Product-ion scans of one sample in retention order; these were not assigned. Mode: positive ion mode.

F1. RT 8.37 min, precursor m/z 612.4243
117.0933;0.02 180.9912;0.05 209.0588;0.02 269.1425;0.02 283.2670;0.03 315.1026;0.03 317.1747;0.02 409.1350;0.02 447.3011;0.02 563.3848;0.02 609.3438;0.10 609.4247;0.02 610.3502;0.05 612.4217;1.00

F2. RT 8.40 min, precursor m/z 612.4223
117.0932;0.02 157.1048;0.02 179.0690;0.03 180.9923;0.04 269.1386;0.03 315.1001;0.05 317.1748;0.03 389.1757;0.03 389.2500;0.02 563.3810;0.03 609.3485;0.15 609.4131;0.03 610.3535;0.07 612.4236;1.00

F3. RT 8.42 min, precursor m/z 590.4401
87.0472;0.23 99.0832;0.06 108.0855;0.06 115.0759;0.08 117.0930;0.12 157.1230;0.08 175.1348;0.16 177.1305;0.07 180.9923;0.11 277.2239;0.05 411.3647;0.08 587.4191;1.00 588.3466;0.07 588.4193;0.33

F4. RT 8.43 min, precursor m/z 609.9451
99.0806;0.23 117.0924;0.38 124.0827;0.11 157.1250;0.16 175.1339;0.13 180.9896;0.15 331.2147;0.13 337.1092;0.19 389.2594;0.29 447.2957;0.17 505.3388;0.23 606.4037;0.69 606.9036;1.00 607.4063;0.72

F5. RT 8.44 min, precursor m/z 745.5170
184.0764;0.02 309.2837;0.03 310.2895;0.04 311.2932;0.01 337.1121;0.01 365.1400;0.01 505.2993;0.01 742.4388;0.01 742.5100;0.01 743.4519;0.01 743.5013;0.01 745.5173;1.00

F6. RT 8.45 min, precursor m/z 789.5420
184.0509;0.01 184.0762;0.21 309.2818;0.05 310.2902;0.03 337.1086;0.05 365.1389;0.06 445.2403;0.03 475.3275;0.04 477.3438;0.02 551.3184;0.05 786.6075;0.01 787.4405;0.02 787.5220;0.02 789.5439;1.00

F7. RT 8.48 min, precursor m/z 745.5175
184.0750;0.03 309.2812;0.02 310.2907;0.02 311.2853;0.02 337.1090;0.01 365.1436;0.01 742.4574;0.01 743.4225;0.01 743.4771;0.02 743.5176;0.02 745.5158;1.00

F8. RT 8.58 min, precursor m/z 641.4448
117.0942;0.02 175.1339;0.02 233.1787;0.02 255.1591;0.01 297.2785;0.01 325.2058;0.03 337.1101;0.03 389.2569;0.02 505.3374;0.01 563.3801;0.01 621.4319;0.01 639.3907;0.02 639.4362;0.02 641.4437;1.00

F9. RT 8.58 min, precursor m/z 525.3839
211.0971;0.02 251.0553;0.02 313.2809;0.02 522.3701;0.03 523.3633;0.18 525.3810;1.00

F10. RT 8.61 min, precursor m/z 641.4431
117.0931;0.04 175.1358;0.02 186.1276;0.02 303.1435;0.01 313.2011;0.01 325.2033;0.02 331.2141;0.01 337.1119;0.02 389.2562;0.02 447.2962;0.03 505.3330;0.01 563.3820;0.02 621.4289;0.01 641.4429;1.00

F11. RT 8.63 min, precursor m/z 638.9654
117.0933;1.00 157.1242;0.37 175.1356;0.96 186.1279;0.29 303.1447;0.60 313.2025;0.33 325.2063;0.44 331.2087;0.30 337.1077;0.36 389.2531;0.49 447.2993;0.72 505.3373;0.48 563.3790;0.78 637.3701;0.34

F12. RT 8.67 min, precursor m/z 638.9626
99.0821;0.27 115.0773;0.32 117.0934;1.00 175.1334;0.41 186.1288;0.25 233.1773;0.24 313.2010;0.37 325.2001;0.54 337.1085;0.45 447.2966;0.37 505.3428;0.37 635.4846;0.35 636.4587;0.28 637.4373;0.49

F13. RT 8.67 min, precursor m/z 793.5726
133.0887;0.02 184.0763;0.06 252.2743;0.02 264.2716;0.14 337.1084;0.10 365.1407;0.03 449.3270;0.04 518.4974;0.06 519.5023;0.03 536.5112;0.04 698.5591;0.05 791.5269;0.04 791.5852;0.03 793.5711;1.00

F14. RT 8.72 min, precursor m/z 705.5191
86.0981;0.01 115.0783;0.01 117.0917;0.02 125.0025;0.01 184.0753;0.58 185.0787;0.04 337.1059;0.02 365.1399;0.21 366.1424;0.04 542.4489;0.02 703.3990;0.01 703.4648;0.02 703.5673;0.01 705.5191;1.00

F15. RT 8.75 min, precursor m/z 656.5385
89.0613;0.42 133.0871;1.00 157.1246;0.20 175.1377;0.46 177.1153;0.82 313.3138;0.22 337.1076;0.79 338.1112;0.89 339.1154;0.64 621.4286;0.20 639.5075;0.39 640.5308;0.22 653.4371;0.31 654.4980;0.22

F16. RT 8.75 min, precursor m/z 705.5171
117.0933;0.03 124.9997;0.02 184.0756;1.00 185.0803;0.04 365.1393;0.21 366.1449;0.03 540.4649;0.06 541.4769;0.03 542.4461;0.10 543.4490;0.02 702.5184;0.02 703.5103;0.03 703.5750;0.02 705.5182;0.26

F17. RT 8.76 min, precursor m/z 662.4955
117.0933;0.11 136.0630;0.05 175.1355;0.10 337.1081;0.06 447.2977;0.05 505.3400;0.03 545.3735;0.03 659.3348;0.04 659.4268;0.08 659.4637;0.10 660.3231;0.03 660.4747;0.05 662.4960;1.00

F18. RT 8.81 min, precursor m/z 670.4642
117.0919;0.04 175.1356;0.02 280.2645;0.02 365.1334;0.01 371.2418;0.01 389.2558;0.02 447.2951;0.02 505.3385;0.02 563.3853;0.02 650.6188;0.01 667.4424;0.02 667.5188;0.01 668.5256;0.01 670.4630;1.00

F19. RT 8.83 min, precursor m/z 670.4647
117.0923;0.02 157.1033;0.01 175.1351;0.02 313.1994;0.01 331.2138;0.01 371.2457;0.01 389.2567;0.02 407.2054;0.01 447.2969;0.03 505.3398;0.02 563.3824;0.02 621.4249;0.02 667.5214;0.01 670.4647;1.00

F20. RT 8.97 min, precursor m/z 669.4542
115.0783;0.08 169.0148;0.06 197.0092;0.05 225.0787;0.06 262.2576;0.09 280.2653;0.06 337.1031;0.06 365.1379;0.07 650.6061;0.10 651.6274;0.06 666.7566;0.08 667.4243;0.07 667.5093;0.11 669.4570;1.00

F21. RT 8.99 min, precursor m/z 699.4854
117.0918;0.03 175.1341;0.05 184.0748;0.78 185.0806;0.02 186.1276;0.02 233.1751;0.02 264.2721;0.02 311.2993;0.03 389.2567;0.02 447.2966;0.03 505.3395;0.02 563.3840;0.02 679.4712;0.02 699.4838;1.00

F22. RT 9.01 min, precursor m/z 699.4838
117.0923;0.04 175.1362;0.03 184.0748;0.49 186.1243;0.02 233.1768;0.02 311.2958;0.01 389.2538;0.02 447.2941;0.04 448.2967;0.01 505.3402;0.02 563.3810;0.03 621.4260;0.01 679.4659;0.02 699.4838;1.00

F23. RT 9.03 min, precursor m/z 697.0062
117.0933;1.00 157.1051;0.38 175.1355;0.87 186.1267;0.45 233.1771;0.69 313.1971;0.32 331.2137;0.30 389.2539;0.94 447.2965;0.86 505.3393;0.67 563.3834;0.71 621.4204;0.61 693.4821;0.26 695.4670;0.40

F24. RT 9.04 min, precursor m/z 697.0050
117.0928;1.00 157.1044;0.48 175.1352;0.76 186.1261;0.41 233.1747;0.30 313.1996;0.29 389.2534;0.68 447.2950;0.77 505.3386;0.63 563.3818;0.42 621.4274;0.43 679.4666;0.35 693.4625;0.30 694.4624;0.31

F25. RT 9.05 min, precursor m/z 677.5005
87.0456;0.06 99.0823;0.03 108.0863;0.06 115.0770;0.04 117.0924;0.10 137.1077;0.02 157.1246;0.03 175.1343;0.06 233.1759;0.04 337.1078;0.44 338.1111;0.08 365.1385;1.00 366.1429;0.17 367.1428;0.02

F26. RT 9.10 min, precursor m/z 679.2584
87.0454;0.02 99.0813;0.03 115.0767;0.05 117.0923;0.05 157.1246;0.04 175.1345;0.03 233.1775;0.02 337.1073;0.55 338.1125;0.12 339.1150;0.02 365.1391;1.00 366.1422;0.22 367.1476;0.03 677.4550;0.08

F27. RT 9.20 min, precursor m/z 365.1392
243.1021;0.11 365.1397;1.00

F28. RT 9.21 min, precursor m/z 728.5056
117.0925;0.03 175.1349;0.03 184.0743;0.02 186.1268;0.02 447.2977;0.03 505.3389;0.03 563.3835;0.03 724.9764;0.03 725.5039;0.23 725.8399;0.24 726.1742;0.17 726.5085;0.10 726.8428;0.04 728.5053;1.00

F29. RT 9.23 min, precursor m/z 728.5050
117.0927;0.04 175.1347;0.02 184.0762;0.02 389.2552;0.03 447.2968;0.04 505.3372;0.04 563.3828;0.03 621.4252;0.03 725.5042;0.18 725.8405;0.21 726.1749;0.13 726.5083;0.07 726.8391;0.02 728.5057;1.00

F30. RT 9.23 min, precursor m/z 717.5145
115.0768;0.28 117.0922;1.00 157.1061;0.32 175.1349;0.70 233.1766;0.49 331.2125;0.28 389.2540;0.68 438.2903;0.27 447.2962;0.78 448.3003;0.26 505.3376;0.68 563.3796;0.53 621.4275;0.45 679.4666;0.40

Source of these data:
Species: Homo sapiens
Acquired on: maXis
Preparation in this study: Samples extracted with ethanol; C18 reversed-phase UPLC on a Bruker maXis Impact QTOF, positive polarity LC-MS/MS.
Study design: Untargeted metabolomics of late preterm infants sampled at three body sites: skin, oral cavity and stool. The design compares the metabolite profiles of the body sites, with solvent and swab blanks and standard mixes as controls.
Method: C18 RP-UPLC maXis Impact positive mode
Clinical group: healthy late preterm infant
Material: feces
Repository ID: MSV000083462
